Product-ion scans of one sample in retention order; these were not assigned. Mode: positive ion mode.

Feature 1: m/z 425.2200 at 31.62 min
123.0211	1
181.0757	1
237.0893	1
239.0531	1
253.1905	1
267.2005	1
279.2071	1
281.1597	1
293.1510	1
295.1900	2
309.1685	1
311.1732	1
325.0950	1
336.6758	1
337.3279	2
343.2048	1
351.2220	1
365.1833	13
366.1675	1
367.1910	2
379.1737	2
381.2141	1
383.3054	1
389.2558	1
406.3192	1
407.2248	11
408.3323	3
425.2251	100

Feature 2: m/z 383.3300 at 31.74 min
123.0151	8
137.1609	7
157.1638	7
163.1399	8
183.1476	7
211.1451	5
225.2090	5
239.2270	8
247.2862	13
251.1880	8
253.1286	15
267.1549	7
271.1739	5
281.1967	6
283.1938	6
295.1327	19
301.2877	8
309.1221	11
311.1317	6
323.1761	28
325.1846	10
327.1016	31
337.2203	7
339.1729	6
347.2864	7
355.3779	5
365.2397	100
366.1718	11

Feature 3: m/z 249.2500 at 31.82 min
118.1343	26
132.1624	100
231.1651	11

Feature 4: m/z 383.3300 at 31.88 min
123.0695	10
137.0976	6
163.1401	6
209.0702	6
211.1421	6
225.2330	8
239.2612	8
247.2205	13
251.2773	6
253.2354	16
265.1783	5
269.1982	5
271.2925	6
281.0485	6
283.2182	7
295.1324	15
301.2512	9
309.2450	8
323.1517	28
325.2718	11
327.0901	28
337.2020	10
339.2719	6
341.2350	6
347.3297	6
355.3600	6
365.2733	100
366.3250	10

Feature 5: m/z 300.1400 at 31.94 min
109.1308	3
168.1371	3
169.1633	4
186.1826	4
199.0312	31
200.1720	24
207.1861	4
225.2634	7
240.0038	25
241.1497	4
242.2347	8
243.1200	8
244.1883	6
254.2631	13
256.2209	5
259.1041	4
264.1870	6
268.2904	5
272.2072	6
282.1827	86
283.1125	100

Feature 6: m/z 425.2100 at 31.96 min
123.0872	7
181.0842	6
223.1527	7
237.0854	7
239.1356	10
251.2106	9
253.1642	8
267.2129	8
281.1703	9
293.1357	6
295.2097	21
307.1077	6
309.1772	12
311.2288	8
337.2797	14
351.3158	7
363.2183	7
365.2056	100
366.1437	7
367.1412	19
369.2678	7
379.2759	10
381.1793	7
383.2706	8
389.2862	11
406.3517	13
407.3061	80
408.3140	27

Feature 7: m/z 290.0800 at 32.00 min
169.0502	7
227.1298	16
230.0120	100
248.0202	20
255.1892	4
271.2317	6
273.1104	69

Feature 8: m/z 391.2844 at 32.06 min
97.1258	3
99.0811	3
113.0857	35
123.1231	3
149.0382	100
150.0250	41
167.0084	20
168.0754	13
195.0913	5
261.1624	10
262.0755	15
279.1647	46
280.1635	90
305.0764	3
307.1261	3
329.3228	3
332.1093	14
333.2701	4
334.1703	7
335.2041	3
346.2895	4
348.2914	4
356.3730	4
357.1635	9
373.3651	5
374.3034	35
375.2031	22
384.3043	4

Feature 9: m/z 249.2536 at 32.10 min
118.0932	28
132.1412	100
189.1320	3
231.1191	12

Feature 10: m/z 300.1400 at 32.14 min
101.0675	3
169.1609	4
170.1473	4
199.1345	26
200.1051	24
225.2327	5
238.2514	8
239.2814	5
240.1501	20
241.1360	7
242.1327	5
243.2110	6
244.1180	9
254.2104	8
255.1595	6
256.2157	6
258.0936	12
259.0399	6
264.2625	5
265.2286	7
282.1873	100
283.2744	69

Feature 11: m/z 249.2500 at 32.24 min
118.1087	29
132.1052	100
189.1134	3
231.1400	12

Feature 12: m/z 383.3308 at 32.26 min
137.1419	7
157.0970	9
163.1322	8
195.0088	6
209.1246	6
211.0970	6
223.0737	5
225.2692	6
237.1501	4
239.1651	9
247.2464	12
251.1760	6
253.1141	16
267.3171	6
281.2552	5
285.2433	5
295.1619	18
301.2202	7
309.1493	9
321.2756	6
323.1613	27
324.2873	5
325.2130	8
327.0685	20
337.2986	7
347.2695	8
365.2141	100
366.2343	11

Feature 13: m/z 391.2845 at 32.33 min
71.0858	10
99.0981	2
113.0538	23
115.0174	2
149.0120	65
149.9684	36
157.0695	2
167.0269	13
168.1234	7
195.1540	4
260.3230	3
261.1674	7
262.1026	15
279.1105	40
280.1151	59
332.1133	9
333.1840	3
334.1241	3
347.9863	4
356.2073	3
357.1592	5
364.1231	2
373.3924	5
374.2373	25
375.2661	17
384.1173	2
391.2877	100

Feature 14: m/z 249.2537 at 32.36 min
118.1024	28
132.1223	100
231.1487	10

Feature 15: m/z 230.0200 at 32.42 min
170.0121	17
187.9363	100
205.9330	13
212.0959	10
213.1563	6
227.9860	74

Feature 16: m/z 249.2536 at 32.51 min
118.1493	29
132.1285	100
231.1252	10

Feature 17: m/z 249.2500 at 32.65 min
118.1187	26
132.1524	100
231.1460	12

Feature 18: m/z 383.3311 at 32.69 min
123.0485	9
137.1195	6
157.0708	9
183.1302	8
193.0841	6
209.1330	6
213.2207	5
225.1321	5
239.1530	11
247.2935	10
251.1463	9
253.1200	19
267.2422	10
269.2126	7
281.1548	5
295.1668	19
301.3283	12
309.1527	11
323.1805	28
325.2220	9
327.0871	26
337.2395	7
341.2325	7
347.2455	12
365.2971	100
366.3311	12

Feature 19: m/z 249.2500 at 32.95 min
118.0995	29
132.1203	100
189.1628	3
231.1309	10

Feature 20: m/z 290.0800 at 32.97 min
168.9746	5
227.1777	13
229.9909	100
247.9943	21
255.1807	3
271.2821	5
272.1923	8
273.1303	61

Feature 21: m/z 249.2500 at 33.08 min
118.0895	25
132.0883	100
231.1038	10

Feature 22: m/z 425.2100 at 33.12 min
123.0505	9
223.1584	5
237.1223	9
251.2023	7
253.2032	6
267.2694	7
281.1862	7
293.1979	7
295.1196	13
307.1903	6
309.1641	6
311.1765	8
323.3183	6
337.2861	12
343.2209	8
351.0774	11
363.2756	6
364.3214	5
365.2440	100
367.2069	14
369.2718	6
379.3427	7
381.4090	7
383.2395	7
389.2866	9
406.2947	12
407.2915	71
408.3300	32

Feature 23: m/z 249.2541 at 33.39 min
118.1231	27
132.0953	100
231.1323	11

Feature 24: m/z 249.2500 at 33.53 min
118.1267	29
132.1207	100
189.0967	3
231.1367	12

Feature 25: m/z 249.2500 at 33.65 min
118.1373	26
132.1261	100
189.1620	3
231.1652	11

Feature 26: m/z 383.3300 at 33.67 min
123.0544	8
137.0672	7
157.1022	6
163.1143	7
179.1019	5
193.2265	5
209.1140	6
223.1754	5
225.1183	7
239.2389	5
247.2536	10
251.1240	5
253.1032	15
269.1584	5
281.2346	7
283.0915	5
295.1121	18
301.1725	8
309.2600	10
323.1736	31
325.2885	10
327.0945	26
337.2054	8
341.3415	7
347.2374	9
355.2245	6
365.2010	100
366.2751	10

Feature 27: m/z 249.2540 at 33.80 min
118.1122	31
132.1149	100
189.1306	3
231.0886	10

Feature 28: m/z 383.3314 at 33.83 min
123.0752	8
137.1302	7
157.1818	7
163.1711	9
183.1281	5
197.1445	6
209.1417	5
211.1860	5
213.1496	7
223.1995	5
225.2197	6
239.2718	9
251.1523	8
253.1325	15
269.1205	5
271.2621	5
283.1807	8
295.2282	17
301.2522	10
309.2094	9
323.3163	30
325.2336	9
327.0618	24
337.3398	6
347.2600	9
365.2678	100
366.2400	9

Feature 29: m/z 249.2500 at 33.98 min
118.1382	29
132.1677	100
231.1422	12

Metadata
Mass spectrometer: LTQ Velos ETD
Study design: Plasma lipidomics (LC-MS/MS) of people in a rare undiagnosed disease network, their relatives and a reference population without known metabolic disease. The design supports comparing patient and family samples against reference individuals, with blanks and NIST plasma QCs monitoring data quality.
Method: LC-MS/MS lipidomics positive mode
Run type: pooled QC
Project: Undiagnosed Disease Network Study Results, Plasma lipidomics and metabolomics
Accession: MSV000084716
